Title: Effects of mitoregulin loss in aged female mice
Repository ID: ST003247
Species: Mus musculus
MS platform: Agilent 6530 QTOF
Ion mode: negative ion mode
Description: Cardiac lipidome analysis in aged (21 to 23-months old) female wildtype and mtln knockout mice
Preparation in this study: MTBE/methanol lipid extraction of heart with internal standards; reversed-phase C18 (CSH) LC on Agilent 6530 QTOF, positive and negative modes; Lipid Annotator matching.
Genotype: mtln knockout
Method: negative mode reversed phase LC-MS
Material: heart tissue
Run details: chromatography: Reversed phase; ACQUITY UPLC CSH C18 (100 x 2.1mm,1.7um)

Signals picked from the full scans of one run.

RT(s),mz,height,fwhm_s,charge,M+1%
548,601.5,1.9e3,8,1,35
549,599.5,4.6e3,8,1,36
550,677.5,1.5e3,9,1,47
557,702.5,2.2e3,7,1,44
558,706.5,3.3e3,6,1,39
558,624.6,3.1e3,7,1,40
558,641.5,6.1e2,6,-,-
558,738.5,1.3e3,6,1,49
559,656.6,9.5e2,7,1,41
562,728.6,3.6e3,8,1,53
562,925.7,7.5e2,8,1,59
563,857.7,7.4e4,6,1,45
563,778.6,2.0e4,6,1,46
564,805.6,2.5e3,9,-,-
564,732.5,9.4e2,10,1,45
564,1644.3,5.8e2,6,1,116
565,650.6,4.5e3,6,1,45
565,831.7,1.2e5,7,1,43
565,529.5,5.4e2,6,-,-
566,899.6,1.1e3,9,1,48
568,860.6,3.4e3,9,1,45
568,730.6,5.9e2,9,-,-
571,780.6,2.2e3,16,1,48
573,754.6,4.7e3,7,1,48
573,585.3,2.9e3,10,1,46
576,705.5,5.7e2,6,-,-
580,756.6,8.1e2,8,1,51
583,628.5,2.7e3,7,1,45
583,630.5,1.0e3,7,1,41
583,638.6,2.9e4,6,1,35
583,854.7,1.0e3,6,1,61
583,706.6,9.2e2,7,-,-
584,720.5,2.4e4,7,1,36
584,655.6,3.3e3,7,1,42
585,828.7,2.0e3,6,1,54
585,910.6,6.8e2,6,1,50
588,772.5,6.1e3,6,1,42
588,707.6,1.1e3,7,1,46
588,680.6,8.8e2,8,-,-
589,527.4,8.8e4,6,1,31
589,690.6,1.2e4,6,1,42
589,871.7,6.3e2,9,1,74
591,664.6,2.9e4,6,1,40
591,681.6,1.9e3,10,1,50
592,845.7,3.3e4,7,1,45
592,913.7,7.5e2,9,1,57
592,732.6,5.5e2,9,-,-
592,746.5,8.2e3,11,1,41
594,861.4,6.4e2,8,1,70
598,806.6,9.2e2,7,1,52
600,705.6,9.4e2,9,1,53
601,654.6,4.0e3,8,1,43
601,627.6,2.6e3,7,1,44
602,637.6,6.7e4,6,1,34
602,719.5,4.6e4,7,1,36
602,629.6,9.4e2,7,1,46
605,710.6,7.1e2,8,1,52
606,793.5,6.5e2,9,-,-
607,730.6,7.9e2,6,1,56
609,652.6,8.2e3,6,1,39
609,669.6,1.3e3,11,-,-
609,642.6,9.4e2,7,1,49
610,734.5,1.1e4,6,1,39
610,842.7,9.6e2,7,1,51
610,756.6,7.6e2,9,1,57
610,766.5,2.1e3,10,1,47
610,684.6,9.7e2,11,1,45
614,704.6,7.1e2,5,-,-
616,859.7,4.4e4,7,1,45
616,678.6,1.8e4,6,1,39
616,761.5,3.4e3,12,-,-
616,927.7,1.0e3,9,1,59
616,746.6,5.4e2,8,-,-
617,695.6,1.7e3,7,1,48
617,668.6,1.4e3,7,-,-
617,670.6,6.2e2,14,-,-
622,760.5,8.4e3,11,-,-
622,888.7,6.7e2,4,-,-
622,808.6,6.0e2,4,-,-
623,762.5,3.6e3,14,1,40
623,792.5,1.7e3,16,1,31
623,747.5,1.4e3,15,-,-
623,772.5,1.2e3,14,1,52
623,767.5,7.7e2,16,-,-
623,856.6,7.7e2,8,-,-
623,782.6,6.5e2,4,-,-
624,905.5,7.6e2,6,1,75
624,907.5,6.4e2,6,1,55
625,443.2,4.9e3,6,1,36
625,347.2,1.0e3,6,1,32
625,301.2,7.8e2,7,-,-
626,124.0,1.0e3,6,-,-
627,126.9,1.1e4,11,-,-
627,457.3,9.2e3,4,1,29
627,377.3,1.9e3,7,1,28
628,692.6,1.4e4,2,-,-
628,726.6,7.2e2,6,1,57
629,833.4,1.3e3,9,1,81
629,835.4,7.1e2,6,1,58
629,682.6,1.0e4,5,-,-
629,771.6,6.4e2,9,1,59
630,774.5,1.0e5,6,1,39
630,709.6,1.2e4,4,1,45
630,780.5,1.6e3,8,1,46
630,698.6,9.0e2,9,1,50
631,683.6,1.1e4,6,1,55
631,1007.7,8.4e2,6,1,69
632,692.6,3.9e4,6,1,39
632,656.6,5.7e3,7,1,40
632,658.6,2.3e3,7,1,36
632,826.6,1.9e3,10,1,56
632,830.6,1.7e3,9,1,63
632,760.6,1.0e3,6,1,48
632,878.6,1.2e4,7,1,45
632,790.5,1.1e4,15,1,45
632,850.6,9.7e3,8,1,47
632,854.6,4.0e3,8,1,51
632,861.7,1.9e3,6,1,48
632,788.5,1.8e3,16,1,54
632,802.6,1.7e3,9,1,55
632,766.5,1.7e3,16,-,-
632,914.7,1.4e3,6,1,59
632,832.6,1.3e3,7,1,47
632,778.6,1.3e3,7,1,43
632,876.6,9.3e2,8,1,55
632,874.6,9.0e2,9,1,59
632,800.6,7.1e2,5,1,66
632,834.6,6.5e2,15,1,63
633,748.5,9.5e4,7,1,36
633,856.7,4.3e3,6,1,62
633,804.6,2.1e3,9,1,52
634,666.6,7.3e4,6,1,38
635,734.6,1.4e3,8,1,49
641,692.6,1.1e4,4,-,-
641,873.7,1.2e3,10,1,61
649,777.5,9.4e2,8,-,-
651,750.5,1.6e3,6,1,40
651,668.6,5.8e2,7,-,-
651,747.5,2.7e3,7,-,-
651,665.6,9.5e2,7,-,-
654,794.6,2.2e3,7,1,46
654,788.5,1.9e3,8,1,50
655,712.6,8.6e2,7,1,53
655,706.6,7.2e2,6,-,-
658,762.5,3.7e4,8,1,39
658,680.6,1.9e4,6,1,43
658,670.6,1.7e3,8,1,47
658,672.6,6.6e2,8,-,-
659,697.6,2.1e3,8,1,48
659,748.6,6.3e2,8,1,61
660,1009.7,7.1e2,9,1,65
664,211.9,6.0e2,6,-,-
666,794.6,9.4e2,9,-,-
676,785.5,8.2e2,6,1,59
676,703.6,6.0e2,7,-,-
681,686.6,8.1e2,8,-,-
681,776.5,4.5e4,7,1,39
681,694.6,2.5e4,6,1,39
681,711.6,2.1e3,9,1,49
681,684.6,1.9e3,7,1,47
682,762.6,6.3e2,9,1,55
695,843.6,1.5e3,5,1,48
696,778.6,2.2e3,5,1,47
696,696.6,6.6e2,6,1,59
699,1544.0,2.7e3,6,1,100
699,772.0,8.0e2,6,-,-
700,771.5,8.0e2,6,-,-
702,794.6,1.1e3,11,1,61
703,708.7,6.9e2,7,1,60
705,779.6,7.6e2,6,1,44
709,1445.9,1.1e3,6,1,92
709,1469.9,6.3e2,9,1,85
714,1518.9,8.5e2,9,1,61
715,747.5,5.5e3,6,1,49
715,748.0,5.1e3,6,1,18
715,1496.0,3.3e4,6,1,92
716,1517.9,9.2e2,9,-,-
718,731.7,1.1e4,6,1,48
720,813.6,6.2e3,6,1,44
720,585.3,8.0e2,44,1,55
721,126.9,3.4e3,11,-,-
723,1522.0,1.1e3,9,1,94
724,804.6,1.7e3,6,1,49
726,1473.0,1.4e3,9,-,-
728,1421.9,2.4e3,7,1,88
728,1472.0,1.6e3,14,-,-
730,983.0,5.8e2,496,-,-
732,723.5,1.4e4,6,1,42
732,1448.0,1.0e5,7,1,91
732,724.0,1.3e4,6,1,14
733,1469.9,1.5e3,10,1,90
740,1474.0,5.4e3,7,1,89
741,1498.0,6.5e3,8,1,88
741,749.0,1.3e3,9,1,20
741,736.5,1.1e3,9,1,53
741,737.0,9.5e2,8,-,-
742,748.5,1.3e3,10,1,48
748,126.9,2.8e3,16,-,-
755,1424.0,1.1e3,9,1,92
757,725.0,2.4e3,8,1,20
